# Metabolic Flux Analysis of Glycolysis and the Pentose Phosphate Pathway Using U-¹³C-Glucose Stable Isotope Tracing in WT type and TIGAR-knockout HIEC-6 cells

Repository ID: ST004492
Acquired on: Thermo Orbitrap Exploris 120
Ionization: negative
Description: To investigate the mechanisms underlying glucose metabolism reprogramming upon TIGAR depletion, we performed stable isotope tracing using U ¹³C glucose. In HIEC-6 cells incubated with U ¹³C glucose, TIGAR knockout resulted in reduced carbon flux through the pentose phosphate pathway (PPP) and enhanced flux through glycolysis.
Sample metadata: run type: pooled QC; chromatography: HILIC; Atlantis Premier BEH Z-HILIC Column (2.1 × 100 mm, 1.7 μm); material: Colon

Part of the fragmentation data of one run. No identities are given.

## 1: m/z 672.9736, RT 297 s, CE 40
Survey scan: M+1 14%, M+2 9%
very strong [over 70%]:
202.079 203.087
strong [30 to 70%]:
201.072
weak [up to 10%]:
53.998 59.014 141.018 246.982 328.983 443.857 561.789 645.291

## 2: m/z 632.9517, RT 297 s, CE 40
very strong [over 70%]:
202.079 203.087
strong [30 to 70%]:
201.072
medium [10 to 30%]:
59.014 141.017
weak [up to 10%]:
71.072 109.926 141.968 157.845 217.817 222.937 223.020 304.940 305.024 384.792 386.945

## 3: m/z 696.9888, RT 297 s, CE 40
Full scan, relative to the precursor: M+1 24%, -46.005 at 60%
very strong [over 70%]:
202.079 203.087
strong [30 to 70%]:
201.071
weak [up to 10%]:
59.014 105.064 141.017 202.103 270.945 607.047

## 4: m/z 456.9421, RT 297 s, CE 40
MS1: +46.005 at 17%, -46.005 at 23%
very strong [over 70%]:
202.079 203.087
strong [30 to 70%]:
201.071
weak [up to 10%]:
59.014 100.933 211.928 229.931 270.067

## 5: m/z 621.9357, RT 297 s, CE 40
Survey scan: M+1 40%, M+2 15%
very strong [over 70%]:
202.079 203.087
strong [30 to 70%]:
201.071
weak [up to 10%]:
88.895 96.917 201.027 211.922 229.931 592.372

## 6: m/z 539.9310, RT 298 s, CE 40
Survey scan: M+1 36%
very strong [over 70%]:
202.079 203.087
strong [30 to 70%]:
201.072
weak [up to 10%]:
229.930

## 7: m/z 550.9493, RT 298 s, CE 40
very strong [over 70%]:
202.079 203.087
strong [30 to 70%]:
201.071
medium [10 to 30%]:
59.014 141.017
weak [up to 10%]:
54.025 152.821 180.230 190.958 222.938 223.020 304.942 386.944

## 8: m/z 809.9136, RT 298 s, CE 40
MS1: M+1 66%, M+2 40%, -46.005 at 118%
very strong [over 70%]:
202.079 203.087
strong [30 to 70%]:
201.071
weak [up to 10%]:
59.014 86.011 113.840 132.159 201.025 597.748 607.248

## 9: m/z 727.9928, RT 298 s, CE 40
very strong [over 70%]:
202.079 203.087
strong [30 to 70%]:
201.071
weak [up to 10%]:
59.014 108.013 183.050 201.027 202.103

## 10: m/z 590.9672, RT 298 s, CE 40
very strong [over 70%]:
202.079 203.087
strong [30 to 70%]:
201.072
weak [up to 10%]:
59.014 141.017 219.080 328.987

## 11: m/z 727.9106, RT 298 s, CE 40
very strong [over 70%]:
202.079 203.087
strong [30 to 70%]:
201.072
weak [up to 10%]:
57.046 59.014 110.866 201.026 219.084 235.975 473.741 609.783 720.891

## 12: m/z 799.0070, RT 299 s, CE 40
very strong [over 70%]:
202.079 203.087
strong [30 to 70%]:
201.071
weak [up to 10%]:
59.014 63.975 117.005 203.051 607.109 628.030 780.245

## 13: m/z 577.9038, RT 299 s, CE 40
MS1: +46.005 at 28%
very strong [over 70%]:
202.079 203.087
strong [30 to 70%]:
201.072
weak [up to 10%]:
59.014 78.082 161.050 213.019 386.930

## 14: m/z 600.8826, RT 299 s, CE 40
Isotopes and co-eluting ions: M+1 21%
very strong [over 70%]:
202.079 203.087
strong [30 to 70%]:
201.071
weak [up to 10%]:
202.977 203.052 312.328 472.740

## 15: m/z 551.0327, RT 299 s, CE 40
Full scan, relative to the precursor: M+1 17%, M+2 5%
very strong [over 70%]:
202.079 203.087
strong [30 to 70%]:
201.071
medium [10 to 30%]:
59.014 141.017
weak [up to 10%]:
146.984 202.976 222.938 223.022 305.024 345.089 386.945 442.959

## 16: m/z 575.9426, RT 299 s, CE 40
very strong [over 70%]:
202.079 203.087
strong [30 to 70%]:
201.071
weak [up to 10%]:
59.014 99.116 137.936 246.052

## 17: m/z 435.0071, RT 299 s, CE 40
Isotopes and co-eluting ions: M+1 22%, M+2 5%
very strong [over 70%]:
202.079 203.087
strong [30 to 70%]:
201.072
weak [up to 10%]:
142.157 219.080 271.002

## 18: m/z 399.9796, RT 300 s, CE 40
very strong [over 70%]:
202.079 203.087
strong [30 to 70%]:
59.014 201.071
medium [10 to 30%]:
235.975
weak [up to 10%]:
129.992 141.017 163.879 202.057 203.049

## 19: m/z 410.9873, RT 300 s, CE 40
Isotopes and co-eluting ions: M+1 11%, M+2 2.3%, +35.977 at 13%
very strong [over 70%]:
202.079 203.086
strong [30 to 70%]:
201.071
medium [10 to 30%]:
59.014 141.017 246.982
weak [up to 10%]:
60.013 137.132 158.912 203.052 249.888 253.922 328.985

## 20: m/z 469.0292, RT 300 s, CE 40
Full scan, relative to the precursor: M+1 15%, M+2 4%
very strong [over 70%]:
202.079 203.087
strong [30 to 70%]:
59.014 141.017 201.072
weak [up to 10%]:
51.063 54.041 105.133 185.783 201.026 223.021 290.055 462.929

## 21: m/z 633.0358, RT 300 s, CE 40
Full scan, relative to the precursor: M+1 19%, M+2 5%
very strong [over 70%]:
202.079 203.087
strong [30 to 70%]:
201.071
medium [10 to 30%]:
59.014 141.017
weak [up to 10%]:
206.920 223.019 305.024 409.918

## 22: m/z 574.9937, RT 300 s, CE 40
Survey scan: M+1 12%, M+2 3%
very strong [over 70%]:
202.079 203.087
strong [30 to 70%]:
201.072
medium [10 to 30%]:
59.014 141.018 246.982 328.984
weak [up to 10%]:
60.920 103.932 555.937

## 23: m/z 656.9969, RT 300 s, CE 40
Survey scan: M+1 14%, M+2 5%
very strong [over 70%]:
202.079 203.087
strong [30 to 70%]:
201.071
medium [10 to 30%]:
59.014 141.017 246.982
weak [up to 10%]:
140.874 202.103 202.975 203.050 255.928 313.923 328.985 410.988 522.067

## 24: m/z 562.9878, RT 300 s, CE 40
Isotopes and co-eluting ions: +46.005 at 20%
very strong [over 70%]:
202.079 203.087
strong [30 to 70%]:
201.071
medium [10 to 30%]:
59.014
weak [up to 10%]:
115.055 122.144 141.018 235.975 317.979 516.609 528.277

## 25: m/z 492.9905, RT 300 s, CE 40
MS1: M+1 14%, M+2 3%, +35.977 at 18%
very strong [over 70%]:
202.079 203.087
strong [30 to 70%]:
201.072
medium [10 to 30%]:
59.014 246.982
weak [up to 10%]:
141.017 144.073 253.040 328.985

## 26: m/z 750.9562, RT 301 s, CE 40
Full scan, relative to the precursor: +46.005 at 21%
very strong [over 70%]:
202.079 203.087
strong [30 to 70%]:
201.071
weak [up to 10%]:
69.922 151.953 177.933 201.026 202.103 259.936 341.939 345.978 582.704 607.127

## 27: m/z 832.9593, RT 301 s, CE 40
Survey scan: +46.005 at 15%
very strong [over 70%]:
202.079 203.087
strong [30 to 70%]:
201.072
weak [up to 10%]:
91.988 151.954 259.938 284.828 318.757 341.941 420.424 423.944 505.935 721.724

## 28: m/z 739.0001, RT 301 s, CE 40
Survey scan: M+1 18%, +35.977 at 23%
very strong [over 70%]:
202.079 203.087
strong [30 to 70%]:
201.072
weak [up to 10%]:
59.014 64.953 84.018 88.951 117.149 141.018 177.933 201.029 221.783 246.983 248.828 328.983 355.668 410.987

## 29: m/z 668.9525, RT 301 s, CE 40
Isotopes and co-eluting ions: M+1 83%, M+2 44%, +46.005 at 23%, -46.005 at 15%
very strong [over 70%]:
202.079 203.087
strong [30 to 70%]:
201.072
medium [10 to 30%]:
132.944 176.935 340.940
weak [up to 10%]:
202.976 207.855 258.939 648.648

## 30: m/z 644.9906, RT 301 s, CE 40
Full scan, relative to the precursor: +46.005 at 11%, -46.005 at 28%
very strong [over 70%]:
202.079 203.087
strong [30 to 70%]:
201.072
weak [up to 10%]:
59.014 101.994 131.014 162.058 201.026 203.052 607.114

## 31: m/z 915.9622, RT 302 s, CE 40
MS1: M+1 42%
very strong [over 70%]:
202.079 203.087
strong [30 to 70%]:
201.071
weak [up to 10%]:
59.014 70.088 320.127 465.785

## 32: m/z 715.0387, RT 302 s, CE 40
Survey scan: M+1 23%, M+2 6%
very strong [over 70%]:
202.079 203.087
strong [30 to 70%]:
201.071
medium [10 to 30%]:
141.017
weak [up to 10%]:
59.014 93.965 184.970 203.051 429.058 544.775 625.337 633.404 705.857

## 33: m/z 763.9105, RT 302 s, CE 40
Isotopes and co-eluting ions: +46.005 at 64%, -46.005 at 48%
very strong [over 70%]:
202.079 203.087
strong [30 to 70%]:
201.071
weak [up to 10%]:
86.062 112.843 116.956 195.157 225.783 484.915 607.151 711.019

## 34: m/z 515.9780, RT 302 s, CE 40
very strong [over 70%]:
202.079 203.087
strong [30 to 70%]:
201.072
medium [10 to 30%]:
352.971
weak [up to 10%]:
78.959 80.088 211.928 212.963 240.957 262.828 270.968 318.158 370.967 431.843 495.395

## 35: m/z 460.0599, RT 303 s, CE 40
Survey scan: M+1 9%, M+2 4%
very strong [over 70%]:
202.079 203.087
strong [30 to 70%]:
201.071 214.049
medium [10 to 30%]:
78.959 140.012 296.045
weak [up to 10%]:
108.948 152.996 201.024 202.980 222.003 234.988

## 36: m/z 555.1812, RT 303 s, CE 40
very strong [over 70%]:
202.079 203.087
strong [30 to 70%]:
201.071 214.049
medium [10 to 30%]:
78.959 140.012
weak [up to 10%]:
143.948 152.996 194.854 201.029

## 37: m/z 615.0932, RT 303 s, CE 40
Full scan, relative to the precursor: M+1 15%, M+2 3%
very strong [over 70%]:
202.079 203.087
strong [30 to 70%]:
201.071 214.049
medium [10 to 30%]:
78.959 140.012
weak [up to 10%]:
83.867 152.996 296.055 350.365 451.086 473.071

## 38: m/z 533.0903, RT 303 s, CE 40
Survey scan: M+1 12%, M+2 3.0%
very strong [over 70%]:
202.079 203.087 214.049
strong [30 to 70%]:
78.959 140.012 201.072
medium [10 to 30%]:
451.089
weak [up to 10%]:
102.984 104.846 152.996 209.981 214.023 214.075 283.142 285.890 416.127 427.811

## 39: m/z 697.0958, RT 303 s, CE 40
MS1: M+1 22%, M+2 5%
very strong [over 70%]:
202.079 203.087
strong [30 to 70%]:
201.071 214.048
medium [10 to 30%]:
140.012
weak [up to 10%]:
73.954 78.959 97.890 138.850 152.996 239.951 451.087 473.075 476.415 547.393

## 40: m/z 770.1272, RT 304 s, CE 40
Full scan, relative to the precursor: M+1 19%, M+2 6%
very strong [over 70%]:
202.079 203.087
strong [30 to 70%]:
201.071 214.049
medium [10 to 30%]:
78.959 140.012
weak [up to 10%]:
52.931 83.046 140.067 152.996 216.013 225.104 451.088 526.948 607.160 693.685

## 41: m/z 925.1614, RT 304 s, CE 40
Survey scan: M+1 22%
very strong [over 70%]:
202.079 203.087
strong [30 to 70%]:
201.072
medium [10 to 30%]:
214.049
weak [up to 10%]:
55.953 60.080 78.959 102.055 140.012 201.024 391.178 417.475 451.084

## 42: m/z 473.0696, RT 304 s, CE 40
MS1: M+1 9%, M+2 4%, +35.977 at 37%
very strong [over 70%]:
202.079 203.087
strong [30 to 70%]:
201.071
medium [10 to 30%]:
78.959 214.049
weak [up to 10%]:
86.999 125.885 201.027 202.980

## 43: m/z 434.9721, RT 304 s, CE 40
very strong [over 70%]:
202.079 203.087
strong [30 to 70%]:
201.072
weak [up to 10%]:
74.025 78.959 212.961 214.941 270.968 271.001 288.978 352.971

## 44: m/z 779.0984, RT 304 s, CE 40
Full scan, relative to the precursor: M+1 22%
very strong [over 70%]:
202.079 203.087
strong [30 to 70%]:
201.071
weak [up to 10%]:
62.969 84.904 153.859 214.050 242.177 502.423

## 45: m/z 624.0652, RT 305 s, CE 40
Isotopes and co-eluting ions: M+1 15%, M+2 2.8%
very strong [over 70%]:
202.079 203.087
strong [30 to 70%]:
201.072
medium [10 to 30%]:
214.048
weak [up to 10%]:
59.014 82.070 140.012 219.081 251.062 257.315

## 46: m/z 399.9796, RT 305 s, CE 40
very strong [over 70%]:
202.079 203.087
strong [30 to 70%]:
59.014 201.071
medium [10 to 30%]:
235.973
weak [up to 10%]:
52.040 78.959 141.017 201.023 218.762

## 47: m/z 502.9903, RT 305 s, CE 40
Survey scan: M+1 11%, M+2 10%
very strong [over 70%]:
202.079 203.087
strong [30 to 70%]:
201.071
weak [up to 10%]:
174.976 201.027 219.082 338.981

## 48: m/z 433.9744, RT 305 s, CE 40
very strong [over 70%]:
202.079 203.087
strong [30 to 70%]:
201.071
weak [up to 10%]:
200.881 201.025 202.155 248.208

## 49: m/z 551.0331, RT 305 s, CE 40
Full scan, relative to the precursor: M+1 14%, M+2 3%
very strong [over 70%]:
202.079 203.087
strong [30 to 70%]:
201.072
medium [10 to 30%]:
59.014 141.017
weak [up to 10%]:
62.007 202.978 256.141 304.940 305.023

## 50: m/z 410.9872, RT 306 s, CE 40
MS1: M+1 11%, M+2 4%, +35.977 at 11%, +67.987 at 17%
very strong [over 70%]:
202.079 203.087
strong [30 to 70%]:
201.071
medium [10 to 30%]:
59.014 141.017 246.982
weak [up to 10%]:
126.021 149.906 234.977 312.024 328.985

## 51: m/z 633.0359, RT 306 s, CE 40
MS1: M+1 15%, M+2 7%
very strong [over 70%]:
202.079 203.087
strong [30 to 70%]:
201.071
medium [10 to 30%]:
59.014 141.017
weak [up to 10%]:
304.944 305.024 351.793 415.813
